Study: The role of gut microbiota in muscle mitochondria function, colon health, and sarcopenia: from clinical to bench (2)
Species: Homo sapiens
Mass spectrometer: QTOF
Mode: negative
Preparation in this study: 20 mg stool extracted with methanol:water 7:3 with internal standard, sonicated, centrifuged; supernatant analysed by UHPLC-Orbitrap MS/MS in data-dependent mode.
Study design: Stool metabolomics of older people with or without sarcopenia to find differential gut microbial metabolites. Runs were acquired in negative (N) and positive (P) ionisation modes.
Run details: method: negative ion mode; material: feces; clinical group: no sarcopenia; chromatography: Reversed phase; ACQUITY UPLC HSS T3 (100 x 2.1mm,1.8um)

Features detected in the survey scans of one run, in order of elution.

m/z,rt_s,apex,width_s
124.891,95,4.3e2,17
384.934,95,4.1e2,117
151.026,95,3.8e2,5
189.040,95,9.6e2,9
283.068,95,7.1e2,6
257.078,95,5.8e2,4
156.066,95,4.1e2,4
141.839,96,3.0e2,5
181.037,96,1.1e3,4
182.046,96,5.2e2,6
184.884,97,4.6e2,22
195.933,97,4.2e2,21
197.032,97,4.1e2,4
165.913,97,7.1e2,25
192.958,98,5.9e2,24
245.895,98,4.0e2,15
981.016,98,3.7e2,42
198.907,98,2.9e2,3
225.930,99,8.9e2,24
203.886,99,5.6e2,22
210.900,99,5.6e2,68
243.897,99,5.4e2,10
145.862,99,4.1e2,24
717.210,99,2.3e2,4
176.837,99,9.4e2,113
121.923,99,3.4e2,8
186.882,99,2.4e2,2
655.220,100,7.2e2,7
291.988,100,6.3e2,103
682.239,100,4.2e2,12
189.858,100,3.9e2,23
252.098,100,3.3e2,4
119.948,100,2.8e2,6
222.830,101,6.5e2,111
269.113,101,4.6e2,4
555.159,101,5.6e2,12
193.815,102,3.5e2,7
387.140,102,5.3e2,7
134.047,102,3.8e2,3
266.949,103,7.1e2,5
185.962,103,6.0e2,5
188.993,103,4.7e2,5
229.003,103,4.3e2,5
59.015,103,3.4e2,8
215.002,103,2.9e2,4
216.012,103,8.9e2,5
220.931,103,8.6e2,5
281.913,103,7.8e2,6
285.059,103,7.6e2,3
201.802,103,6.3e2,88
183.879,103,5.4e2,5
188.093,103,5.0e2,25
302.065,103,4.9e2,2
139.889,103,4.8e2,6
571.130,103,4.3e2,2
289.881,103,3.1e2,3
195.053,104,1.1e3,4
153.017,104,1.0e3,5
301.024,104,6.1e2,3
261.978,104,5.9e2,5
237.933,104,3.8e2,4
141.885,104,3.8e2,5
253.904,104,3.3e2,3
393.893,104,2.9e2,7
231.978,104,1.2e3,6
351.965,104,5.4e2,3
259.894,104,5.1e2,5
303.988,104,3.8e2,4
222.928,104,3.0e2,3
117.056,105,7.3e2,4
589.234,105,4.7e2,5
204.958,105,3.9e2,4
282.918,105,5.6e2,5
187.108,105,2.9e2,3
199.061,106,1.2e3,4
611.135,106,1.1e3,5
197.068,106,4.7e2,4
323.925,106,3.3e2,2
161.082,106,3.1e2,2
517.213,107,9.4e2,5
178.834,107,9.0e2,109
161.045,107,3.3e2,18
244.046,107,3.1e2,3
520.187,108,1.0e3,12
115.040,108,5.8e2,10
495.165,108,4.6e2,13
254.975,108,4.1e2,3
222.030,108,4.0e2,3
494.171,108,3.3e2,3
223.844,109,3.9e2,5
112.023,109,6.7e2,7
284.022,109,5.7e2,3
249.049,109,5.1e2,3
246.075,109,4.7e2,2
103.055,109,4.4e2,2
121.923,109,2.3e2,4
117.020,110,4.7e2,38
322.060,110,3.1e2,2
196.062,110,5.5e2,6
186.856,110,3.6e2,13
279.020,110,2.9e2,3
167.909,110,2.6e2,4
201.889,111,6.6e2,15
572.114,111,5.8e2,3
175.061,111,5.7e2,9
159.066,111,3.0e2,6
181.839,111,2.5e2,4
258.062,111,6.8e2,6
110.025,112,4.4e2,4
655.220,112,6.5e2,8
365.946,112,3.7e2,3
94.031,112,3.0e2,8
241.082,113,1.1e3,3
243.896,113,5.9e2,34
156.996,113,5.0e2,5
124.891,113,4.6e2,58
682.239,113,4.5e2,7
225.088,113,3.6e2,3
173.082,113,8.3e2,3
277.060,113,5.9e2,4
619.243,113,4.6e2,6
259.129,114,4.6e2,4
245.895,114,4.1e2,13
283.264,114,3.3e2,5
184.885,114,4.1e2,20
167.035,114,4.0e2,7
124.041,114,3.8e2,3
185.876,114,2.8e2,3
152.036,115,5.5e2,5
130.943,115,5.5e2,64
195.907,115,2.3e2,4
240.051,116,5.6e2,7
173.046,116,5.0e2,5
223.845,117,5.5e2,31
203.886,117,4.3e2,30
105.001,117,4.1e2,3
219.080,117,2.6e2,3
307.060,118,5.0e2,17
393.893,118,3.5e2,5
167.908,119,2.5e2,6
358.977,119,4.6e2,6
115.040,119,3.4e2,10
232.028,120,6.6e2,4
224.826,120,6.4e2,109
59.015,120,3.6e2,8
198.907,120,2.4e2,8
188.036,120,3.8e2,4
158.082,121,1.2e3,3
144.045,121,8.9e2,5
295.871,122,4.0e2,3
257.897,122,1.2e3,4
113.025,122,1.0e3,4
231.978,122,4.4e2,2
220.931,122,3.3e2,2
250.983,123,6.3e2,4
216.012,123,5.4e2,3
342.968,123,1.2e3,3
306.991,123,1.2e3,3
378.944,123,1.1e3,3
380.941,123,9.5e2,3
88.041,123,7.2e2,3
271.014,123,5.7e2,2
338.052,123,4.4e2,2
108.046,123,4.0e2,5
281.098,124,7.7e2,3
195.053,124,7.5e2,3
303.080,124,4.6e2,2
254.079,124,4.1e2,2
344.965,124,6.8e2,3
166.866,124,3.2e2,5
254.949,127,2.4e2,3
243.051,128,5.7e2,9
59.015,128,3.1e2,11
269.066,128,4.1e2,4
227.903,129,3.6e2,29
167.036,129,3.0e2,4
285.055,129,4.2e2,3
839.337,129,3.5e2,5
203.056,130,6.5e2,5
177.845,130,6.1e2,20
216.088,130,4.4e2,5
117.056,130,4.2e2,5
211.084,131,8.0e2,2
469.110,131,5.7e2,16
433.134,131,4.9e2,8
184.884,131,4.8e2,11
496.129,131,7.3e2,13
493.155,131,6.5e2,15
236.056,131,5.2e2,5
229.155,132,9.4e2,4
115.041,132,2.9e2,3
161.045,132,2.3e2,4
189.077,132,4.6e2,5
245.895,132,3.2e2,12
197.766,133,3.5e2,3
170.884,134,6.4e2,75
220.845,134,2.4e2,5
187.060,134,3.9e2,3
393.892,134,3.0e2,8
142.033,135,7.3e2,4
186.023,135,5.9e2,4
211.047,135,1.2e3,3
215.056,135,4.8e2,3
243.898,136,4.5e2,5
178.051,137,6.2e2,3
162.056,137,5.0e2,2
197.903,137,3.7e2,32
403.946,138,9.2e2,3
367.969,138,7.3e2,3
279.082,138,4.7e2,2
210.078,138,4.5e2,3
209.082,139,1.2e3,3
304.103,139,1.1e3,3
124.041,139,1.0e3,3
239.093,139,9.7e2,4
401.948,139,8.9e2,3
275.068,139,4.3e2,3
184.062,139,1.2e3,3
94.031,139,4.3e2,4
405.943,139,2.9e2,2
391.111,140,7.9e2,2
371.888,140,3.8e2,2
110.036,140,3.2e2,2
453.198,140,5.3e2,9
433.134,140,3.3e2,5
138.030,140,3.1e2,3
141.056,141,1.2e3,5
253.119,141,5.1e2,2
581.129,141,3.9e2,6
331.870,141,2.9e2,2
81.035,142,9.0e2,5
168.030,142,6.1e2,4
216.124,142,5.1e2,2
203.832,142,2.9e2,9
327.876,142,1.2e3,3
329.873,142,9.4e2,3
93.035,142,6.2e2,3
207.107,142,3.5e2,2
713.262,143,2.8e2,2
187.098,143,5.5e2,2
117.055,144,4.2e2,3
116.050,144,4.1e2,2
153.019,144,4.3e2,5
305.892,145,9.1e2,3
307.888,145,9.0e2,3
271.912,145,6.7e2,3
315.086,145,6.0e2,5
229.155,145,3.1e2,2
1036.991,145,2.5e2,4
167.034,145,6.1e2,5
115.041,145,3.0e2,4
119.037,145,2.9e2,5
200.030,146,1.2e3,2
145.862,146,5.0e2,77
243.898,147,4.0e2,2
364.081,147,3.4e2,4
189.077,147,5.8e2,4
269.067,148,4.5e2,2
203.832,148,3.8e2,3
166.865,148,2.5e2,3
247.109,149,1.1e3,3
365.050,149,7.8e2,13
450.145,149,7.4e2,4
214.880,149,4.9e2,77
255.936,149,3.4e2,17
245.895,149,2.7e2,5
168.887,149,1.1e3,105
478.073,149,6.3e2,5
99.046,149,4.3e2,2
493.155,149,3.9e2,8
513.139,149,2.9e2,3
179.057,150,8.7e2,3
181.050,150,5.6e2,4
215.056,150,9.8e2,3
184.884,150,3.4e2,8
220.846,151,3.8e2,10
1036.991,151,3.1e2,5
393.893,151,2.9e2,8
258.052,151,4.4e2,2
203.886,151,3.8e2,19
130.943,151,4.0e2,13
267.936,152,3.6e2,5
101.061,152,3.1e2,3
181.839,152,2.4e2,2
188.035,153,1.1e3,4
223.846,153,4.2e2,4
230.995,153,4.0e2,4
181.072,153,3.8e2,7
268.953,153,2.9e2,2
453.198,153,6.6e2,4
229.117,153,2.6e2,2
217.851,154,2.9e2,9
129.056,154,1.0e3,20
180.831,154,2.7e2,6
114.056,155,1.1e3,5
426.200,155,7.5e2,4
524.167,155,6.3e2,5
540.133,155,3.7e2,4
467.213,155,1.0e3,5
489.195,155,6.5e2,4
505.161,155,5.9e2,7
387.017,155,4.7e2,2
194.045,156,7.5e2,3
294.045,156,4.4e2,2
211.047,156,4.3e2,3
189.077,157,4.9e2,3
389.051,157,4.4e2,2
137.024,157,4.4e2,4
243.897,157,4.3e2,14
363.941,158,3.5e2,5
393.893,158,3.3e2,10
207.088,159,5.0e2,3
557.225,159,3.0e2,2
983.989,159,2.8e2,8
198.907,160,2.7e2,3
161.082,160,3.6e2,2
167.071,161,9.7e2,3
189.858,161,5.3e2,78
317.927,162,4.0e2,2
315.086,162,3.5e2,2
361.092,162,2.8e2,2
169.077,162,6.9e2,4
145.051,163,4.2e2,2
197.903,163,4.6e2,20
185.082,164,3.7e2,6
213.076,164,5.2e2,3
316.151,164,4.1e2,2
220.846,164,3.1e2,14
243.894,164,3.1e2,3
117.020,165,4.2e2,36
196.061,165,4.1e2,2
630.254,165,3.9e2,2
178.054,165,3.8e2,3
184.884,165,3.4e2,8
94.030,165,4.8e2,3
264.088,166,3.8e2,2
365.936,167,4.9e2,3
135.046,167,4.5e2,2
345.886,167,1.1e3,3
151.040,167,6.8e2,4
300.999,167,6.1e2,3
263.054,167,5.0e2,3
203.032,167,4.9e2,3
361.094,167,4.7e2,4
239.008,167,4.6e2,2
266.028,167,4.6e2,2
401.902,167,4.0e2,2
269.939,167,3.5e2,3
368.910,168,4.7e2,2
194.046,168,4.0e2,3
435.128,169,4.2e2,3
315.087,169,3.3e2,2
145.051,169,8.6e2,3
316.087,169,4.7e2,2
433.112,169,3.4e2,2
193.816,170,3.7e2,14
224.057,170,1.1e3,3
259.816,170,8.1e2,52
453.139,170,5.9e2,2
94.030,170,5.8e2,3
97.961,170,3.2e2,9
123.045,171,8.9e2,3
138.056,171,6.1e2,2
245.093,171,4.3e2,3
393.893,171,3.4e2,15
203.832,171,3.3e2,17
571.184,172,5.4e2,4
243.898,172,4.5e2,6
285.090,172,3.4e2,3
983.991,172,2.7e2,4
187.861,172,8.9e2,77
245.895,172,3.3e2,6
124.891,172,3.2e2,7
955.969,172,2.6e2,5
130.943,173,3.2e2,9
255.936,173,2.7e2,4
222.952,173,5.6e2,12
259.119,173,5.3e2,4
583.144,173,3.2e2,2
195.933,174,4.9e2,25
201.889,175,4.3e2,12
356.125,175,3.7e2,2
283.264,175,3.1e2,4
309.039,175,2.6e2,5
215.083,176,8.8e2,3
158.847,176,4.9e2,21
597.122,176,2.9e2,3
209.949,176,7.1e2,41
223.844,176,5.4e2,11
573.199,176,4.8e2,2
243.897,176,4.7e2,7
187.098,176,4.3e2,42
184.884,176,3.7e2,12
955.969,176,2.7e2,6
263.056,177,1.0e3,3
59.015,177,4.3e2,50
162.056,177,3.3e2,2
206.046,177,7.4e2,2
267.066,177,3.8e2,4
201.024,177,3.2e2,9
